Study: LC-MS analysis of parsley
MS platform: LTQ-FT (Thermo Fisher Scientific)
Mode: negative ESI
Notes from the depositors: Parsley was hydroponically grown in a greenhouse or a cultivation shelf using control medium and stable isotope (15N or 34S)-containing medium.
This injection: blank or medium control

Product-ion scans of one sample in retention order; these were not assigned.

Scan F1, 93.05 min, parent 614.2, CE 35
++++ > 50 %: 596.5 / 595.6 / 570.3
+++ 20–50 %: 605.4 / 604.4 / 571.9 / 568.6 / 568.0 / 546.5 / 528.0 / 525.1 / 485.5 / 410.2 / 384.6
++ 5–20 %: 557.2 / 553.4 / 488.6 / 458.8 / 339.6 / 327.6 / 282.5 / 271.2

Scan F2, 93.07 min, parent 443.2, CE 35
++++ > 50 %: 381.0
+++ 20–50 %: 427.1 / 271.2
++ 5–20 %: 429.1 / 416.9 / 409.3 / 401.1 / 399.1 / 391.2 / 389.3 / 377.1 / 373.1 / 371.0 / 355.4 / 349.3 / 241.4 / 238.1
+ ≤ 5 %: 427.8 / 390.4 / 387.4 / 353.6 / 277.2

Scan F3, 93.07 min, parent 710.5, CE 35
++++ > 50 %: 279.3
++ 5–20 %: 710.7 / 692.2 / 447.4 / 387.4 / 280.4
+ ≤ 5 %: 697.0 / 695.7 / 693.0 / 664.6 / 415.2

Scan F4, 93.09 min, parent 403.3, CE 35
++++ > 50 %: 387.4 / 385.2
+++ 20–50 %: 367.2
++ 5–20 %: 393.5 / 386.2 / 375.6 / 369.4 / 359.3 / 358.6 / 357.2 / 345.1 / 343.4 / 340.5 / 339.4 / 335.3 / 290.9 / 283.2 / 241.2
+ ≤ 5 %: 371.5 / 317.3 / 185.2 / 137.0

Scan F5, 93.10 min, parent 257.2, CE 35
++++ > 50 %: 239.0 / 211.1
++ 5–20 %: 256.8 / 227.3 / 221.9 / 221.1 / 215.1 / 213.0 / 212.4 / 197.2 / 195.2 / 190.1 / 177.0 / 171.3
+ ≤ 5 %: 201.0 / 198.9 / 185.0 / 126.8

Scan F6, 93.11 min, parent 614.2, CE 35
++++ > 50 %: 597.3 / 596.4 / 595.5 / 572.5 / 546.6 / 386.6
+++ 20–50 %: 606.4 / 605.1 / 599.0 / 577.3 / 576.2 / 568.0 / 552.3 / 527.4 / 516.9 / 496.3 / 360.9 / 360.1
++ 5–20 %: 526.5 / 349.4 / 342.9 / 256.3

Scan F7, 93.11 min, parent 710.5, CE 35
++++ > 50 %: 279.3
+++ 20–50 %: 692.1
++ 5–20 %: 710.8 / 693.2 / 447.1 / 387.4 / 280.4
+ ≤ 5 %: 683.0 / 672.4 / 665.1 / 656.6 / 556.8 / 388.4

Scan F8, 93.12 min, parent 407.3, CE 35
++++ > 50 %: 390.4
+++ 20–50 %: 389.4
++ 5–20 %: 344.5
+ ≤ 5 %: 330.3

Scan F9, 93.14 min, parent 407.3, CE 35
++++ > 50 %: 389.4
++ 5–20 %: 343.4

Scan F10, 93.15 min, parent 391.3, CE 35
++++ > 50 %: 373.3 / 345.3
++ 5–20 %: 375.5 / 374.4 / 337.3 / 327.3
+ ≤ 5 %: 372.2 / 347.1

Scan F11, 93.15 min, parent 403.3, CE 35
++++ > 50 %: 385.2
+++ 20–50 %: 387.5 / 339.4
++ 5–20 %: 386.4 / 360.5 / 358.0 / 357.0 / 135.0
+ ≤ 5 %: 375.3 / 371.3 / 367.3 / 343.3 / 315.3 / 243.4 / 168.9 / 148.8

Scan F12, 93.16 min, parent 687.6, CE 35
++++ > 50 %: 642.9
+++ 20–50 %: 670.6 / 642.2 / 581.2
++ 5–20 %: 671.4 / 560.4 / 418.4
+ ≤ 5 %: 673.1 / 672.0 / 662.0 / 653.2 / 621.4 / 605.1 / 533.2 / 453.5 / 412.0 / 381.1

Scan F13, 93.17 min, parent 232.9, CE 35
++++ > 50 %: 214.9
+ ≤ 5 %: 233.2

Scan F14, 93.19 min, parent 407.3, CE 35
++++ > 50 %: 389.5
++ 5–20 %: 343.3
+ ≤ 5 %: 329.4

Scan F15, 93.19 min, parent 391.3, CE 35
++++ > 50 %: 373.2 / 345.3
++ 5–20 %: 374.3 / 337.2 / 327.4
+ ≤ 5 %: 347.3

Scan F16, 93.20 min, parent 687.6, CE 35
++++ > 50 %: 642.7
++ 5–20 %: 672.4 / 670.7 / 669.8 / 633.6 / 598.5 / 581.1 / 560.4
+ ≤ 5 %: 671.4 / 620.6

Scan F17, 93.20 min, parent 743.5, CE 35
++++ > 50 %: 681.1
+++ 20–50 %: 701.0 / 509.6 / 507.3 / 278.4 / 277.5
++ 5–20 %: 727.8 / 727.1 / 701.9 / 699.5 / 508.3 / 506.5 / 488.2 / 466.8 / 415.3 / 279.4 / 257.3 / 256.4 / 255.4
+ ≤ 5 %: 718.5 / 591.3 / 489.2

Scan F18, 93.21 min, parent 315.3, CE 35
++++ > 50 %: 297.3
++ 5–20 %: 271.1 / 268.9 / 253.3
+ ≤ 5 %: 298.3 / 279.2

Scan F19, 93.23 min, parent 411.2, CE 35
++++ > 50 %: 339.3
+++ 20–50 %: 395.0 / 393.6 / 392.8 / 367.0 / 357.3 / 281.3
++ 5–20 %: 411.1 / 391.5 / 390.3 / 375.5 / 353.0 / 237.1
+ ≤ 5 %: 389.2 / 383.0 / 374.8 / 371.0 / 364.8 / 336.1 / 307.4 / 298.2 / 285.2

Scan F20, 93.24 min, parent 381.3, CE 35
++++ > 50 %: 363.1 / 337.1
+++ 20–50 %: 364.0 / 313.2
++ 5–20 %: 372.3 / 361.0 / 353.2 / 345.0 / 325.3 / 323.2 / 322.0 / 313.9 / 287.5 / 261.3 / 237.2 / 223.2 / 215.3 / 213.3 / 183.1 / 181.0 / 168.9
+ ≤ 5 %: 114.1

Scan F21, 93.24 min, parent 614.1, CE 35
++++ > 50 %: 596.4 / 570.3
+++ 20–50 %: 597.1 / 568.4 / 516.7 / 483.3 / 480.0 / 429.2
++ 5–20 %: 593.4 / 591.8 / 578.6 / 576.2 / 569.3 / 567.4 / 558.2 / 555.5 / 482.3 / 471.2 / 371.3 / 298.9 / 283.5 / 235.5

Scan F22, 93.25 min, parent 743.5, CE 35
++++ > 50 %: 681.1
+++ 20–50 %: 509.3 / 508.5 / 507.6 / 255.3
++ 5–20 %: 740.1 / 729.0 / 726.9 / 714.9 / 701.6 / 699.2 / 649.1 / 643.3 / 623.9 / 506.3 / 502.9 / 489.0 / 415.2 / 279.5 / 278.8 / 277.3
+ ≤ 5 %: 700.9

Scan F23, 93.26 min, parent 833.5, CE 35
++++ > 50 %: 815.6 / 577.4 / 553.4
+++ 20–50 %: 833.5 / 813.0 / 786.8 / 772.3 / 682.5 / 581.4 / 456.2 / 391.5 / 279.1 / 255.4
++ 5–20 %: 824.7 / 816.8 / 795.7 / 791.1 / 743.6 / 703.4 / 571.2 / 564.5 / 297.1

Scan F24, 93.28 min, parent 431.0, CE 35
++++ > 50 %: 413.2 / 412.4 / 281.0 / 169.1
+++ 20–50 %: 411.4 / 387.3 / 340.4 / 339.3
++ 5–20 %: 414.3 / 395.2 / 389.0 / 385.5 / 358.1 / 342.3 / 341.5 / 317.3 / 301.4 / 281.8 / 257.2 / 175.9 / 158.9 / 143.7

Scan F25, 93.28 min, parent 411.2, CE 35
++++ > 50 %: 339.3
+++ 20–50 %: 393.5 / 392.4 / 357.2
++ 5–20 %: 411.2 / 395.2 / 391.4 / 390.4 / 375.0 / 368.0 / 367.2 / 354.0 / 352.9 / 349.4 / 281.3
+ ≤ 5 %: 376.1 / 369.3

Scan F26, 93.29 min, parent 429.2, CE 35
++++ > 50 %: 341.4 / 339.3
+++ 20–50 %: 411.2 / 393.1 / 385.9 / 385.1
++ 5–20 %: 413.1 / 412.1 / 409.3 / 387.7 / 384.1 / 383.2 / 375.3 / 367.6 / 357.1 / 355.5 / 342.7 / 276.9 / 263.5 / 207.0 / 159.0 / 153.3

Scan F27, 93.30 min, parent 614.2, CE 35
++++ > 50 %: 605.0 / 596.0 / 567.6
+++ 20–50 %: 605.9 / 596.9 / 577.2 / 511.4 / 486.8 / 443.8 / 417.1
++ 5–20 %: 572.1 / 568.4 / 559.7 / 546.6 / 545.1 / 543.4 / 531.1 / 483.7 / 374.3 / 311.1 / 271.7 / 255.3

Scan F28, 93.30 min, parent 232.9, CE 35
++++ > 50 %: 214.9
++ 5–20 %: 233.0

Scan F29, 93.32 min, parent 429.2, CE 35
++++ > 50 %: 411.2 / 341.4 / 339.3
+++ 20–50 %: 385.4
++ 5–20 %: 413.4 / 412.1 / 409.1 / 403.8 / 401.3 / 383.0 / 359.2 / 357.3 / 343.3 / 337.4 / 327.4 / 325.5 / 321.4 / 285.2 / 263.1 / 176.8 / 159.1 / 142.9

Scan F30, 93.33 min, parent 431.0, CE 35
++++ > 50 %: 413.5 / 412.8 / 169.0
+++ 20–50 %: 385.2 / 343.5 / 340.4 / 339.2 / 281.1 / 143.9
++ 5–20 %: 415.2 / 410.0 / 389.5 / 386.7 / 384.1 / 357.8 / 342.2 / 341.2 / 339.8 / 323.5 / 313.5 / 177.9 / 144.9

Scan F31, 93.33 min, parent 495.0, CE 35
++++ > 50 %: 431.0
++ 5–20 %: 494.9 / 477.4 / 476.7 / 456.3

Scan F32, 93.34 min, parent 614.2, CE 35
++++ > 50 %: 605.8 / 596.2 / 570.6
+++ 20–50 %: 598.9 / 546.2
++ 5–20 %: 582.7 / 578.5 / 577.3 / 576.5 / 569.3 / 568.1 / 567.2 / 542.4 / 531.0 / 486.8 / 455.3 / 429.4 / 403.5 / 402.3 / 355.4 / 341.5 / 317.1

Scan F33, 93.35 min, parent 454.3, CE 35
++++ > 50 %: 408.5
+++ 20–50 %: 407.8
++ 5–20 %: 436.2 / 435.6

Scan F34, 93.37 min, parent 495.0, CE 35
++++ > 50 %: 431.1
++ 5–20 %: 476.9 / 456.3
+ ≤ 5 %: 494.9 / 449.1

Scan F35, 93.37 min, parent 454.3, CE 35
++++ > 50 %: 408.4
++ 5–20 %: 436.0 / 407.6

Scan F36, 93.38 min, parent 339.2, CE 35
++++ > 50 %: 321.3
+++ 20–50 %: 285.2 / 271.3 / 183.1
++ 5–20 %: 323.2 / 295.1
+ ≤ 5 %: 339.3 / 301.8 / 277.4 / 170.1

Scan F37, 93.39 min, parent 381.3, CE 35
++++ > 50 %: 363.1
+++ 20–50 %: 363.8 / 313.2
++ 5–20 %: 365.1 / 351.4 / 345.4 / 339.1 / 337.4 / 334.7 / 327.2 / 324.3 / 291.1 / 287.5 / 267.1 / 266.0 / 253.2 / 249.4 / 239.1 / 211.2
+ ≤ 5 %: 347.4 / 318.9 / 118.9

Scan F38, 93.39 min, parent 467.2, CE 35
++++ > 50 %: 449.3
+++ 20–50 %: 450.3
++ 5–20 %: 451.3 / 420.9
+ ≤ 5 %: 403.5

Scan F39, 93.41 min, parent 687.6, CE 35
++++ > 50 %: 641.7
++ 5–20 %: 671.3 / 669.3 / 660.4 / 559.3
+ ≤ 5 %: 678.5 / 643.7 / 624.7 / 499.3 / 477.4

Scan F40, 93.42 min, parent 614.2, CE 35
++++ > 50 %: 595.2 / 577.6
+++ 20–50 %: 614.1 / 604.9 / 596.8 / 570.5 / 569.6 / 567.6 / 552.4 / 469.9 / 427.8 / 343.3 / 235.1
++ 5–20 %: 596.2 / 591.1 / 578.3 / 524.0 / 416.6 / 402.0 / 369.2 / 311.6 / 272.2

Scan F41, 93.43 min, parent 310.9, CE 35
++++ > 50 %: 293.0
++ 5–20 %: 267.3 / 249.2 / 183.0
+ ≤ 5 %: 283.2 / 265.3 / 198.1 / 197.1 / 99.0

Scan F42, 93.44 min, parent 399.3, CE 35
++++ > 50 %: 381.9
+++ 20–50 %: 381.2 / 363.9 / 355.3
++ 5–20 %: 362.9 / 353.4 / 345.2 / 343.4 / 250.9
+ ≤ 5 %: 357.5 / 337.4 / 331.5 / 325.3 / 311.3 / 187.9

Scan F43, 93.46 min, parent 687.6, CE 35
++++ > 50 %: 641.7
++ 5–20 %: 669.5
+ ≤ 5 %: 668.4 / 432.8

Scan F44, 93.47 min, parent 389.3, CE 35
++++ > 50 %: 371.3
++ 5–20 %: 373.4 / 372.3
+ ≤ 5 %: 343.2

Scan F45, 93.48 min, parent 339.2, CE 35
++++ > 50 %: 321.3
+++ 20–50 %: 271.4 / 183.0
++ 5–20 %: 323.3 / 295.4 / 285.1
+ ≤ 5 %: 339.0 / 322.2 / 311.4 / 277.2 / 267.4 / 245.3

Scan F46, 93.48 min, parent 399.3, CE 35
++++ > 50 %: 382.1 / 381.3 / 364.0 / 355.3
++ 5–20 %: 363.1 / 345.4 / 343.2 / 325.5 / 297.3
+ ≤ 5 %: 339.2 / 262.9 / 257.4 / 253.3 / 251.5 / 212.9

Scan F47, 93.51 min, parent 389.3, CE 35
++++ > 50 %: 371.3
++ 5–20 %: 373.5 / 372.3

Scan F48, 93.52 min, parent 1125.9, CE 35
++++ > 50 %: 1125.6
+++ 20–50 %: 1111.6 / 1089.9
++ 5–20 %: 461.6

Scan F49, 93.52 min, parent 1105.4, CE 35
++++ > 50 %: 1086.2 / 972.6
+++ 20–50 %: 1087.1 / 1058.8 / 1001.1 / 851.7
++ 5–20 %: 1105.3 / 1044.6 / 1024.6 / 994.2 / 728.6
+ ≤ 5 %: 1096.5

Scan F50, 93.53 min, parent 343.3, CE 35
++++ > 50 %: 325.3
++ 5–20 %: 327.4 / 311.4 / 299.7 / 298.8
+ ≤ 5 %: 297.3

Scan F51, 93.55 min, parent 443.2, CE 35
++++ > 50 %: 387.3
+++ 20–50 %: 424.9 / 415.2 / 397.2 / 389.5 / 371.1 / 353.2 / 293.1
++ 5–20 %: 443.0 / 425.8 / 399.3 / 391.3 / 388.8 / 381.6 / 367.4 / 339.4 / 337.2 / 335.4 / 297.6 / 243.2 / 225.2 / 180.8

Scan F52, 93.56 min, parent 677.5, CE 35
++++ > 50 %: 660.1 / 659.2
+++ 20–50 %: 613.3 / 608.8
++ 5–20 %: 677.9 / 675.1 / 673.7 / 641.4 / 633.3 / 631.3 / 616.1 / 605.7 / 579.2 / 555.1 / 493.1 / 439.6 / 421.5 / 411.1 / 395.6 / 325.3 / 273.2 / 225.2

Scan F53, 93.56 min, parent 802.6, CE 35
++++ > 50 %: 742.7
+++ 20–50 %: 784.2
++ 5–20 %: 802.3 / 792.9 / 785.9 / 785.2 / 766.7 / 756.6 / 279.4
+ ≤ 5 %: 781.9 / 768.7 / 745.7

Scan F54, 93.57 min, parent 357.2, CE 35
++++ > 50 %: 339.3
++ 5–20 %: 341.4 / 257.3 / 229.1
+ ≤ 5 %: 323.3 / 313.1 / 299.4 / 297.4 / 285.3 / 283.4 / 201.0

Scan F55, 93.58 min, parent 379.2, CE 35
++++ > 50 %: 361.1
+++ 20–50 %: 335.5 / 311.2
++ 5–20 %: 379.0 / 333.2 / 318.2 / 299.3 / 277.3 / 205.3 / 161.0 / 137.1
+ ≤ 5 %: 361.8 / 351.3 / 343.3 / 297.3 / 213.2 / 153.1

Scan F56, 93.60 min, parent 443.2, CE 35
++++ > 50 %: 387.4
+++ 20–50 %: 425.3 / 399.4 / 353.3 / 293.1
++ 5–20 %: 407.3 / 400.6 / 398.2 / 397.0 / 388.7 / 374.2 / 371.0 / 357.2 / 355.2 / 349.3 / 337.5 / 285.3
+ ≤ 5 %: 442.9 / 321.3 / 305.2 / 269.2 / 196.9

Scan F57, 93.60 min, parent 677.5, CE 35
++++ > 50 %: 659.2 / 630.9
+++ 20–50 %: 677.8 / 660.3 / 633.8 / 599.9 / 593.2
++ 5–20 %: 672.4 / 643.5 / 642.1 / 634.6 / 632.3 / 613.7 / 604.9 / 589.7 / 533.7 / 491.2 / 335.2 / 213.1
+ ≤ 5 %: 575.0 / 408.5 / 387.5

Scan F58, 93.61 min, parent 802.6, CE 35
++++ > 50 %: 742.7
+++ 20–50 %: 756.4
++ 5–20 %: 802.3 / 792.9 / 785.0 / 784.1 / 766.2 / 758.1 / 628.6 / 498.3 / 454.6 / 279.2
+ ≤ 5 %: 797.9 / 759.9 / 734.7 / 717.5 / 636.6 / 541.4 / 472.2

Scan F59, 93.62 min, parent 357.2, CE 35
++++ > 50 %: 339.3
++ 5–20 %: 341.3 / 271.2 / 243.2 / 215.0 / 187.2
+ ≤ 5 %: 323.3 / 315.4 / 299.4 / 285.4 / 229.0 / 199.2

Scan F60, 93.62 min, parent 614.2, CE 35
++++ > 50 %: 596.6 / 595.7 / 568.6 / 550.1 / 465.8
+++ 20–50 %: 614.5 / 600.1 / 570.2 / 532.2 / 515.5 / 510.1 / 458.5 / 297.3 / 231.0
++ 5–20 %: 605.9 / 542.2 / 533.5 / 496.7 / 427.3 / 389.8 / 299.4 / 282.3

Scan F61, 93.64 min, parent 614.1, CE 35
++++ > 50 %: 614.3 / 596.9 / 595.7
+++ 20–50 %: 570.4 / 541.6 / 469.4
++ 5–20 %: 599.4 / 576.1 / 575.2 / 568.5 / 565.5 / 549.6 / 546.3 / 516.3 / 499.4 / 497.6 / 437.9 / 415.5 / 401.3 / 378.8 / 336.5 / 271.3

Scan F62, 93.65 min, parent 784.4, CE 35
++++ > 50 %: 454.2
+++ 20–50 %: 455.3
++ 5–20 %: 777.4 / 776.5 / 769.0 / 767.6 / 766.9 / 758.1 / 748.3 / 747.4 / 518.6 / 453.3
+ ≤ 5 %: 749.7 / 731.3 / 719.1 / 717.1 / 661.5 / 599.3 / 549.3 / 405.3

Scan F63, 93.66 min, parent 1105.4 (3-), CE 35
++++ > 50 %: 1086.2
+++ 20–50 %: 1105.8 / 1056.7 / 1020.8 / 973.2 / 965.8 / 643.9 / 368.2
++ 5–20 %: 1107.6 / 1058.7 / 619.8
+ ≤ 5 %: 1086.8
